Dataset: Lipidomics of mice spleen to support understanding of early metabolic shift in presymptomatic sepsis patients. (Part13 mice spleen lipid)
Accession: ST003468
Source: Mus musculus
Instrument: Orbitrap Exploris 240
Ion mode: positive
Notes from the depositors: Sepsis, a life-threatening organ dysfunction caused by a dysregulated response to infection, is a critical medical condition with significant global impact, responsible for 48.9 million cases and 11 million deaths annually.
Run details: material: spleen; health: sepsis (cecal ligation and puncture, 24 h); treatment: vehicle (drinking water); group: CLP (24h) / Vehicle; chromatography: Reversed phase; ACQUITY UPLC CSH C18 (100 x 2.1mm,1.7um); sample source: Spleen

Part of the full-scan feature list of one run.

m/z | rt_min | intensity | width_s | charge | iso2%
716.437 | 14.46 | 3.2e5 | 7 | - | -
470.369 | 14.46 | 2.8e5 | 16 | - | -
396.332 | 14.46 | 2.6e5 | 9 | - | -
1477.242 | 14.48 | 1.5e6 | 27 | 1 | -
950.287 | 14.48 | 5.0e5 | 5 | 1 | 67
1417.382 | 14.48 | 3.7e5 | 4 | - | -
512.416 | 14.48 | 3.4e5 | 14 | - | -
540.447 | 14.48 | 3.0e5 | 13 | - | -
1100.215 | 14.49 | 7.6e5 | 8 | 1 | 101
686.585 | 14.49 | 3.6e5 | 3 | - | -
702.213 | 14.49 | 3.1e5 | 5 | - | -
484.384 | 14.49 | 3.0e5 | 98 | - | -
440.358 | 14.49 | 2.8e5 | 31 | - | -
830.699 | 14.50 | 4.4e5 | 7 | 1 | -
1224.343 | 14.50 | 3.2e5 | 12 | - | -
1040.245 | 14.52 | 1.4e6 | 3 | 1 | 75
1191.263 | 14.52 | 3.7e5 | 4 | - | -
1350.430 | 14.52 | 2.9e5 | 5 | - | -
1234.364 | 14.53 | 6.8e5 | 3 | 1 | -
1311.302 | 14.53 | 6.1e5 | 17 | - | -
1294.284 | 14.53 | 5.4e5 | 18 | - | -
1300.366 | 14.53 | 3.9e5 | 6 | - | -
1352.429 | 14.53 | 3.1e5 | 3 | 1 | -
1288.188 | 14.53 | 2.9e5 | 6 | - | -
592.676 | 14.54 | 1.2e6 | 4 | 1 | -
1430.348 | 14.54 | 2.8e5 | 5 | - | -
804.683 | 14.55 | 2.8e5 | 4 | - | -
650.645 | 14.56 | 2.9e6 | 5 | 1 | 12
672.627 | 14.56 | 1.4e6 | 4 | 1 | 11
962.322 | 14.56 | 1.0e6 | 4 | 1 | 74
1368.275 | 14.56 | 4.0e5 | 4 | 1 | -
1298.278 | 14.56 | 2.6e5 | 11 | - | -
1356.317 | 14.57 | 1.7e6 | 16 | 1 | -
1328.320 | 14.57 | 8.6e5 | 18 | 1 | -
723.734 | 14.57 | 5.3e5 | 5 | 1 | -
1372.278 | 14.57 | 2.8e5 | 6 | - | -
1430.382 | 14.58 | 7.5e5 | 3 | 1 | 65
844.278 | 14.58 | 6.8e5 | 4 | - | -
845.279 | 14.58 | 6.4e5 | 4 | 1 | 77
1114.288 | 14.58 | 4.3e5 | 3 | - | -
1173.350 | 14.58 | 4.1e5 | 3 | 1 | 81
268.979 | 14.58 | 3.7e5 | 3 | - | -
624.629 | 14.58 | 2.7e5 | 4 | - | -
227.450 | 14.58 | 2.7e5 | 4 | - | -
1252.332 | 14.58 | 2.7e5 | 6 | - | -
1217.404 | 14.60 | 3.4e6 | 3 | 1 | 68
1216.402 | 14.60 | 2.6e6 | 3 | - | -
1230.409 | 14.60 | 2.1e6 | 4 | 1 | -
1229.400 | 14.60 | 9.3e5 | 4 | - | -
1111.292 | 14.60 | 7.4e5 | 3 | 1 | -
359.029 | 14.60 | 5.7e5 | 4 | - | -
1215.385 | 14.60 | 5.1e5 | 4 | - | -
355.070 | 14.60 | 4.9e5 | 4 | - | -
1404.246 | 14.60 | 2.7e5 | 9 | - | -
548.504 | 14.61 | 6.7e5 | 42 | - | -
1355.336 | 14.61 | 6.6e5 | 5 | - | -
1354.335 | 14.61 | 4.2e5 | 5 | - | -
569.434 | 14.61 | 3.0e5 | 10 | - | -
1262.362 | 14.62 | 3.4e6 | 5 | 1 | -
1130.333 | 14.62 | 1.1e6 | 3 | 1 | 87
833.279 | 14.62 | 1.1e6 | 3 | 1 | 40
832.278 | 14.62 | 1.0e6 | 3 | - | -
1248.338 | 14.62 | 4.5e5 | 6 | 1 | 91
705.580 | 14.62 | 3.3e5 | 3 | - | -
700.625 | 14.62 | 3.3e5 | 3 | - | -
1261.378 | 14.63 | 1.3e6 | 4 | - | -
1260.377 | 14.63 | 1.0e6 | 3 | - | -
1236.323 | 14.63 | 4.0e5 | 5 | - | -
1234.326 | 14.63 | 3.2e5 | 5 | - | -
1084.345 | 14.64 | 6.5e5 | 3 | - | -
1085.346 | 14.65 | 8.1e5 | 3 | 1 | 65
1382.417 | 14.65 | 4.3e5 | 6 | 1 | -
1380.421 | 14.65 | 2.6e5 | 6 | - | -
1056.277 | 14.66 | 2.3e6 | 4 | 1 | 95
636.630 | 14.66 | 2.0e6 | 3 | 1 | -
658.612 | 14.66 | 1.3e6 | 3 | 1 | -
618.619 | 14.66 | 6.5e5 | 4 | 1 | -
709.718 | 14.66 | 4.3e5 | 4 | 1 | -
1249.239 | 14.66 | 3.0e5 | 3 | - | -
1458.416 | 14.67 | 4.2e5 | 4 | 1 | 54
848.515 | 14.67 | 3.5e5 | 31 | - | -
285.010 | 14.67 | 3.4e5 | 4 | - | -
1456.414 | 14.67 | 3.3e5 | 4 | - | -
702.214 | 14.67 | 3.2e5 | 10 | - | -
1192.265 | 14.67 | 3.1e5 | 6 | 1 | -
361.224 | 14.67 | 2.9e5 | 3 | - | -
1464.329 | 14.68 | 2.1e6 | 3 | 1 | 96
1443.219 | 14.68 | 2.1e6 | 3 | 1 | 96
1443.641 | 14.68 | 1.6e6 | 3 | 1 | -
1442.167 | 14.68 | 1.5e6 | 4 | 1 | -
1463.327 | 14.68 | 1.3e6 | 3 | - | -
1446.637 | 14.68 | 1.1e6 | 4 | - | -
1483.425 | 14.68 | 9.4e5 | 4 | - | -
1443.098 | 14.68 | 9.3e5 | 3 | 1 | -
1469.426 | 14.68 | 8.0e5 | 4 | - | -
1428.377 | 14.68 | 7.3e5 | 4 | 1 | -
1407.360 | 14.68 | 6.2e5 | 3 | 1 | -
359.029 | 14.68 | 5.9e5 | 4 | - | -
299.062 | 14.68 | 5.8e5 | 4 | - | -
355.070 | 14.68 | 5.3e5 | 3 | - | -
203.081 | 14.68 | 4.2e5 | 5 | - | -
1444.032 | 14.68 | 4.1e5 | 3 | - | -
1381.420 | 14.68 | 3.7e5 | 6 | - | -
360.608 | 14.68 | 2.9e5 | 3 | - | -
361.108 | 14.68 | 2.9e5 | 4 | 2 | -
360.858 | 14.68 | 2.8e5 | 3 | - | -
452.395 | 14.68 | 2.8e5 | 77 | - | -
778.584 | 14.68 | 2.7e5 | 10 | - | -
1416.277 | 14.69 | 2.3e6 | 22 | 1 | -
846.695 | 14.69 | 8.6e5 | 5 | 1 | 22
438.379 | 14.69 | 3.6e5 | 72 | - | -
429.089 | 14.69 | 2.7e5 | 4 | - | -
1220.343 | 14.70 | 2.9e5 | 15 | - | -
1414.373 | 14.73 | 1.0e6 | 10 | - | -
872.710 | 14.73 | 4.8e5 | 10 | 1 | -
896.714 | 14.73 | 3.0e5 | 3 | 1 | -
1360.310 | 14.74 | 1.2e6 | 9 | 1 | 35
1174.378 | 14.74 | 5.3e5 | 3 | 1 | -
966.263 | 14.75 | 2.3e6 | 3 | 1 | 86
996.309 | 14.75 | 8.3e5 | 4 | 1 | 94
1200.410 | 14.75 | 7.5e5 | 3 | 1 | 107
1172.376 | 14.75 | 4.2e5 | 3 | 1 | -
1186.380 | 14.75 | 3.2e5 | 3 | 1 | -
1022.325 | 14.75 | 3.1e5 | 3 | 1 | -
1064.427 | 14.76 | 2.7e5 | 3 | 1 | 107
1472.338 | 14.77 | 1.0e6 | 12 | 1 | -
846.293 | 14.77 | 8.8e5 | 4 | - | -
847.293 | 14.77 | 7.8e5 | 4 | 1 | 39
1041.246 | 14.77 | 4.7e5 | 5 | - | -
1425.446 | 14.77 | 4.0e5 | 3 | 1 | 77
705.517 | 14.77 | 3.3e5 | 4 | - | -
607.566 | 14.78 | 2.0e6 | 3 | 1 | 12
684.650 | 14.78 | 1.3e6 | 4 | 1 | 8
341.305 | 14.78 | 1.0e6 | 4 | 1 | -
670.634 | 14.78 | 1.0e6 | 3 | 1 | -
715.546 | 14.78 | 7.5e5 | 4 | 1 | -
625.577 | 14.78 | 6.1e5 | 3 | 1 | -
698.666 | 14.78 | 4.6e5 | 4 | 1 | -
1308.384 | 14.78 | 4.6e5 | 3 | 1 | -
1288.104 | 14.78 | 3.8e5 | 3 | 1 | 57
1488.258 | 14.78 | 3.8e5 | 5 | 1 | -
709.526 | 14.78 | 3.5e5 | 6 | - | -
688.640 | 14.82 | 4.9e5 | 5 | 1 | -
893.280 | 14.82 | 3.4e5 | 3 | - | -
1424.246 | 14.83 | 1.5e6 | 4 | 1 | -
1211.292 | 14.83 | 1.4e6 | 6 | 1 | 21
1430.346 | 14.83 | 4.8e5 | 6 | 1 | 74
708.512 | 14.83 | 4.1e5 | 25 | - | -
1235.324 | 14.83 | 4.0e5 | 5 | 1 | 65
1234.322 | 14.83 | 3.2e5 | 5 | - | -
202.078 | 14.84 | 2.6e6 | 5 | 1 | -
1291.422 | 14.84 | 2.3e6 | 3 | 1 | 67
1368.183 | 14.84 | 2.2e6 | 3 | 1 | -
1290.420 | 14.84 | 1.8e6 | 3 | - | -
1304.427 | 14.84 | 1.6e6 | 4 | 1 | 106
1250.234 | 14.84 | 1.0e6 | 4 | 1 | 81
1159.183 | 14.84 | 9.1e5 | 4 | 1 | 101
634.650 | 14.84 | 7.9e5 | 3 | 1 | -
1303.419 | 14.84 | 6.9e5 | 4 | - | -
1263.198 | 14.84 | 6.4e5 | 3 | - | -
1295.286 | 14.84 | 6.3e5 | 5 | - | -
1310.303 | 14.84 | 5.4e5 | 6 | 1 | -
1297.281 | 14.84 | 4.6e5 | 6 | 1 | -
1185.306 | 14.84 | 3.7e5 | 3 | 1 | 93
1289.404 | 14.84 | 3.5e5 | 3 | - | -
802.389 | 14.84 | 3.2e5 | 3 | - | -
1176.212 | 14.84 | 3.1e5 | 3 | 1 | 99
704.515 | 14.84 | 2.9e5 | 5 | - | -
1273.247 | 14.84 | 2.8e5 | 7 | - | -
1249.234 | 14.86 | 8.0e5 | 4 | - | -
1328.320 | 14.86 | 7.1e5 | 7 | 1 | 27
1263.544 | 14.86 | 6.2e5 | 3 | 1 | -
997.311 | 14.86 | 5.1e5 | 3 | 1 | -
996.309 | 14.86 | 4.8e5 | 3 | - | -
299.062 | 14.86 | 4.4e5 | 5 | - | -
707.739 | 14.86 | 4.3e5 | 3 | - | -
1487.265 | 14.86 | 3.8e5 | 10 | - | -
1428.350 | 14.86 | 3.1e5 | 3 | 1 | -
355.070 | 14.86 | 3.0e5 | 7 | - | -
908.791 | 14.86 | 2.8e5 | 5 | 1 | -
1454.328 | 14.87 | 9.6e5 | 5 | - | -
359.029 | 14.87 | 4.2e5 | 5 | - | -
1353.247 | 14.87 | 3.1e5 | 3 | 1 | 82
1204.348 | 14.88 | 5.9e5 | 4 | 1 | -
1279.333 | 14.89 | 2.4e6 | 4 | 1 | 77
1278.333 | 14.89 | 1.8e6 | 4 | - | -
1335.397 | 14.89 | 1.0e6 | 3 | - | -
1036.341 | 14.89 | 9.1e5 | 3 | 1 | 82
1334.396 | 14.89 | 7.2e5 | 3 | - | -
1482.382 | 14.89 | 2.8e5 | 3 | 1 | 92
1413.374 | 14.90 | 9.2e5 | 15 | - | -
1415.373 | 14.90 | 8.0e5 | 15 | 1 | -
1273.261 | 14.90 | 2.8e5 | 3 | - | -
672.627 | 14.91 | 3.6e6 | 4 | 1 | 12
632.634 | 14.91 | 1.6e6 | 4 | 1 | -
723.734 | 14.91 | 1.5e6 | 4 | 1 | 12
684.614 | 14.91 | 4.9e5 | 9 | 1 | -
688.601 | 14.91 | 4.3e5 | 4 | 1 | -
964.338 | 14.92 | 3.2e6 | 3 | - | -
965.339 | 14.92 | 3.1e6 | 3 | 1 | 48
918.300 | 14.92 | 4.2e5 | 3 | 1 | 72
1158.363 | 14.92 | 4.1e5 | 3 | 1 | -
828.650 | 14.93 | 3.2e5 | 4 | 1 | -
758.670 | 14.94 | 2.9e6 | 7 | 1 | 14
1364.279 | 14.94 | 2.7e6 | 5 | 1 | -
744.654 | 14.94 | 2.2e6 | 5 | 1 | 16
732.617 | 14.94 | 1.4e6 | 5 | 1 | 15
738.550 | 14.94 | 1.4e6 | 19 | 1 | 16
800.716 | 14.94 | 6.2e5 | 7 | 1 | -
788.678 | 14.94 | 5.2e5 | 9 | 1 | -
753.546 | 14.94 | 4.0e5 | 6 | 1 | -
1336.247 | 14.94 | 3.7e5 | 4 | 1 | 66
1352.254 | 14.94 | 3.1e5 | 7 | - | -
786.701 | 14.95 | 5.0e5 | 14 | 1 | -
906.298 | 14.95 | 3.1e5 | 3 | 1 | 78
1146.326 | 14.97 | 1.6e6 | 5 | 1 | -
1202.390 | 14.97 | 3.1e5 | 4 | 1 | 104
1398.266 | 14.98 | 2.5e6 | 15 | 1 | -
833.584 | 14.98 | 1.8e6 | 4 | 1 | 22
818.614 | 14.98 | 1.4e6 | 4 | 1 | -
1339.301 | 14.98 | 6.0e5 | 5 | - | -
841.690 | 14.98 | 4.9e5 | 4 | - | -
816.603 | 14.98 | 4.9e5 | 5 | - | -
1459.327 | 14.98 | 3.8e5 | 23 | 1 | -
794.620 | 14.98 | 3.2e5 | 5 | - | -
1395.364 | 14.98 | 2.6e5 | 4 | - | -
1275.431 | 14.99 | 6.0e5 | 3 | 1 | 90
1274.428 | 14.99 | 4.6e5 | 3 | - | -
1448.399 | 15.00 | 3.5e5 | 4 | - | -
1382.401 | 15.00 | 2.9e5 | 3 | 1 | -
1040.282 | 15.04 | 1.3e6 | 3 | 1 | 90
1455.330 | 15.04 | 1.1e6 | 17 | 1 | 94
1138.444 | 15.04 | 3.9e5 | 3 | 1 | 88
953.263 | 15.05 | 3.1e5 | 3 | 2 | -
1298.346 | 15.07 | 8.5e5 | 10 | - | -
1296.350 | 15.07 | 6.0e5 | 11 | 1 | -
804.737 | 15.07 | 4.4e5 | 4 | 2 | -
1300.342 | 15.07 | 3.5e5 | 13 | - | -
1338.239 | 15.07 | 3.2e5 | 3 | - | -
1352.411 | 15.07 | 2.6e5 | 3 | - | -
202.078 | 15.08 | 1.9e6 | 5 | - | -
1365.442 | 15.08 | 1.5e6 | 3 | 1 | 72
1364.437 | 15.08 | 1.0e6 | 4 | - | -
1378.447 | 15.08 | 9.2e5 | 4 | 1 | -
1338.624 | 15.08 | 5.0e5 | 3 | - | -
652.661 | 15.08 | 5.0e5 | 4 | - | -
1337.201 | 15.08 | 4.5e5 | 3 | 1 | -
1377.440 | 15.08 | 3.6e5 | 4 | - | -
355.070 | 15.08 | 3.5e5 | 4 | - | -
299.062 | 15.08 | 3.2e5 | 5 | - | -
838.671 | 15.09 | 6.1e5 | 4 | 1 | -
203.086 | 15.09 | 3.8e5 | 5 | - | -
424.363 | 15.09 | 3.3e5 | 25 | - | -
1339.304 | 15.10 | 1.4e6 | 15 | 1 | 66
920.312 | 15.10 | 5.6e5 | 3 | 1 | 79
1394.369 | 15.10 | 4.0e5 | 7 | 1 | -
1279.366 | 15.11 | 4.5e5 | 3 | 1 | 86
1408.414 | 15.11 | 3.9e5 | 3 | 1 | -
1278.364 | 15.11 | 3.2e5 | 3 | - | -
1304.314 | 15.11 | 2.8e5 | 10 | 1 | -
1352.344 | 15.12 | 1.1e6 | 3 | 1 | -
1299.346 | 15.12 | 4.6e5 | 12 | - | -
1248.250 | 15.13 | 1.9e6 | 7 | 1 | -
875.652 | 15.13 | 2.7e5 | 4 | 1 | -
1414.976 | 15.14 | 2.7e5 | 5 | 1 | 43
1491.008 | 15.17 | 9.2e5 | 5 | 1 | 48
1110.360 | 15.17 | 6.4e5 | 3 | 1 | 103
1440.991 | 15.18 | 2.0e6 | 5 | 1 | 40
1489.319 | 15.18 | 5.3e5 | 27 | - | -
1445.946 | 15.18 | 3.7e5 | 4 | 1 | 48
1491.316 | 15.19 | 5.0e5 | 30 | - | -
1039.357 | 15.20 | 1.8e6 | 3 | 1 | 57
1038.357 | 15.20 | 1.7e6 | 3 | - | -
990.274 | 15.20 | 3.6e5 | 3 | 2 | -
757.649 | 15.20 | 2.9e5 | 6 | - | -
1348.449 | 15.21 | 4.3e5 | 3 | 1 | -
1471.960 | 15.22 | 1.3e6 | 5 | 1 | 48
1449.980 | 15.22 | 9.0e5 | 4 | 1 | 46
675.592 | 15.22 | 4.5e5 | 3 | 1 | -
670.635 | 15.22 | 4.0e5 | 3 | 1 | -
1493.935 | 15.22 | 2.8e5 | 4 | 1 | -
841.246 | 15.26 | 1.1e6 | 4 | 2 | -
1356.308 | 15.26 | 4.7e5 | 9 | - | -
906.850 | 15.27 | 2.8e5 | 6 | 1 | -
1490.318 | 15.28 | 5.7e5 | 40 | - | -
1488.318 | 15.28 | 3.5e5 | 28 | - | -
1493.022 | 15.29 | 9.0e5 | 4 | 1 | 32
1452.463 | 15.29 | 8.7e5 | 4 | 1 | -
1438.456 | 15.29 | 7.2e5 | 4 | 1 | -
1492.315 | 15.29 | 3.8e5 | 35 | - | -
1411.202 | 15.29 | 3.5e5 | 3 | 1 | -
1188.283 | 15.29 | 3.5e5 | 6 | 1 | -
1411.661 | 15.29 | 3.3e5 | 3 | 1 | -
1213.466 | 15.30 | 4.2e5 | 3 | 1 | 72
1451.457 | 15.30 | 3.9e5 | 4 | - | -
1212.465 | 15.30 | 3.1e5 | 3 | - | -
1114.299 | 15.31 | 7.4e5 | 3 | 1 | 104
712.645 | 15.31 | 5.5e5 | 6 | 1 | -
717.601 | 15.32 | 3.0e5 | 6 | 1 | -
1353.387 | 15.32 | 2.9e5 | 4 | 1 | 96
1426.370 | 15.33 | 5.5e5 | 4 | 1 | -
1027.283 | 15.36 | 3.8e5 | 4 | 2 | -
994.329 | 15.37 | 2.9e5 | 5 | 1 | 91
870.696 | 15.40 | 3.0e5 | 4 | 1 | -
878.256 | 15.42 | 2.9e6 | 4 | 2 | -
1443.007 | 15.42 | 6.8e5 | 6 | 1 | 43
1128.316 | 15.43 | 3.2e6 | 4 | 1 | 103
1366.404 | 15.43 | 2.0e6 | 3 | 1 | -
1184.379 | 15.43 | 5.4e5 | 4 | 1 | -
1423.467 | 15.43 | 3.7e5 | 3 | 1 | 93
798.676 | 15.44 | 3.3e5 | 4 | 1 | -
1473.976 | 15.45 | 8.1e5 | 5 | 1 | 44
1451.995 | 15.45 | 3.6e5 | 5 | 1 | 43
1112.376 | 15.46 | 1.0e6 | 3 | 1 | 100
756.702 | 15.46 | 7.5e5 | 5 | 1 | 19
623.002 | 15.47 | 3.3e5 | 3 | 2 | -
1495.037 | 15.48 | 9.4e5 | 5 | 1 | 39
1064.292 | 15.49 | 3.9e5 | 4 | 2 | -
1230.421 | 15.53 | 2.6e6 | 4 | 1 | -
1286.484 | 15.53 | 3.2e5 | 3 | 1 | -
1189.317 | 15.55 | 4.2e5 | 3 | 1 | 68
1188.315 | 15.55 | 3.3e5 | 4 | - | -
961.819 | 15.57 | 4.3e5 | 4 | 1 | 24
481.413 | 15.57 | 3.3e5 | 3 | 2 | -
1440.423 | 15.61 | 1.2e6 | 3 | 1 | -
1101.303 | 15.63 | 3.2e5 | 5 | 2 | -
1258.397 | 15.64 | 3.6e5 | 4 | 1 | -
1202.335 | 15.65 | 2.0e6 | 4 | 1 | -
1471.038 | 15.67 | 1.4e6 | 5 | 1 | 42
1445.022 | 15.67 | 3.4e5 | 6 | 1 | 42
1475.990 | 15.67 | 3.2e5 | 5 | 1 | 47
1186.394 | 15.68 | 5.4e5 | 3 | 1 | -
936.781 | 15.69 | 3.7e6 | 3 | 1 | 27
885.673 | 15.69 | 3.2e6 | 4 | 1 | 19
922.766 | 15.69 | 2.1e6 | 4 | 1 | 21
908.749 | 15.69 | 1.4e6 | 4 | 1 | 23
901.647 | 15.69 | 1.3e6 | 5 | 1 | 33
863.691 | 15.69 | 5.5e5 | 4 | 1 | 34
1497.052 | 15.69 | 4.9e5 | 5 | 1 | 38
740.676 | 15.71 | 4.9e5 | 5 | 1 | 14
1304.439 | 15.73 | 2.0e6 | 4 | 1 | -
1360.501 | 15.73 | 2.8e5 | 3 | 1 | -
1138.811 | 15.77 | 5.9e5 | 4 | 2 | -
637.018 | 15.81 | 2.9e5 | 4 | 2 | -
1277.354 | 15.86 | 2.0e6 | 4 | 1 | 83
1276.353 | 15.86 | 1.5e6 | 4 | - | -
1333.416 | 15.86 | 4.2e5 | 4 | 1 | 77
1332.416 | 15.86 | 3.1e5 | 4 | - | -
1260.413 | 15.88 | 3.4e5 | 3 | 1 | -
1473.052 | 15.88 | 3.1e5 | 5 | 1 | 29
896.770 | 15.89 | 2.8e5 | 5 | 1 | -
742.675 | 15.91 | 2.2e6 | 10 | 1 | 15
728.659 | 15.91 | 1.5e6 | 10 | 1 | 16
721.553 | 15.91 | 1.3e6 | 9 | 1 | 16
683.601 | 15.91 | 1.1e6 | 10 | 1 | 14
1378.458 | 15.93 | 1.1e6 | 3 | 1 | -
1435.522 | 15.93 | 3.3e5 | 3 | 1 | 68
989.849 | 15.94 | 4.1e5 | 4 | 1 | 29
495.428 | 15.94 | 2.8e5 | 3 | 2 | -
862.770 | 15.97 | 4.2e5 | 3 | 2 | -
824.766 | 15.99 | 9.0e5 | 6 | 1 | 17
898.770 | 15.99 | 6.5e5 | 10 | - | -
919.701 | 15.99 | 2.9e5 | 11 | 1 | 22
903.727 | 16.00 | 3.7e5 | 7 | 1 | -
1350.372 | 16.05 | 1.2e6 | 3 | 1 | -
1407.436 | 16.05 | 4.4e5 | 4 | 1 | 80
1406.435 | 16.05 | 3.0e5 | 4 | - | -
768.708 | 16.06 | 5.4e5 | 7 | 1 | -
1452.477 | 16.09 | 7.8e5 | 3 | 1 | -
794.723 | 16.10 | 3.7e5 | 7 | 1 | -
899.780 | 16.12 | 1.0e6 | 4 | 2 | -
899.280 | 16.12 | 4.7e5 | 3 | - | -
820.739 | 16.15 | 3.8e5 | 7 | 1 | -
872.771 | 16.16 | 5.3e5 | 5 | 1 | 25
877.726 | 16.16 | 2.8e5 | 5 | 1 | -
898.786 | 16.17 | 5.2e5 | 5 | - | -
903.741 | 16.17 | 2.7e5 | 5 | 1 | -
735.548 | 16.19 | 4.1e5 | 4 | - | -
714.619 | 16.19 | 3.7e5 | 4 | 1 | -
1424.391 | 16.23 | 9.3e5 | 3 | 1 | -
782.723 | 16.23 | 4.7e5 | 9 | 1 | -
1100.312 | 16.25 | 2.8e6 | 3 | 2 | -
936.289 | 16.25 | 6.4e5 | 3 | 2 | -
808.739 | 16.26 | 2.9e5 | 8 | 1 | -
926.802 | 16.30 | 2.9e5 | 10 | 1 | 21
1137.321 | 16.36 | 2.1e6 | 3 | - | -
828.792 | 16.37 | 3.1e6 | 4 | - | -
202.078 | 16.37 | 1.3e6 | 4 | 1 | -
884.855 | 16.37 | 1.1e6 | 4 | - | -
833.747 | 16.37 | 9.4e5 | 4 | - | -
856.819 | 16.37 | 8.2e5 | 4 | - | -
855.815 | 16.37 | 7.4e5 | 4 | - | -
870.836 | 16.37 | 6.4e5 | 4 | - | -
899.877 | 16.37 | 4.9e5 | 4 | 1 | -
849.722 | 16.37 | 4.1e5 | 5 | - | -
973.798 | 16.38 | 1.7e6 | 3 | 2 | -
796.739 | 16.38 | 1.4e6 | 5 | 1 | 17
973.297 | 16.38 | 6.8e5 | 3 | - | -
801.693 | 16.38 | 6.4e5 | 5 | 1 | -
913.894 | 16.38 | 4.7e5 | 4 | 1 | -
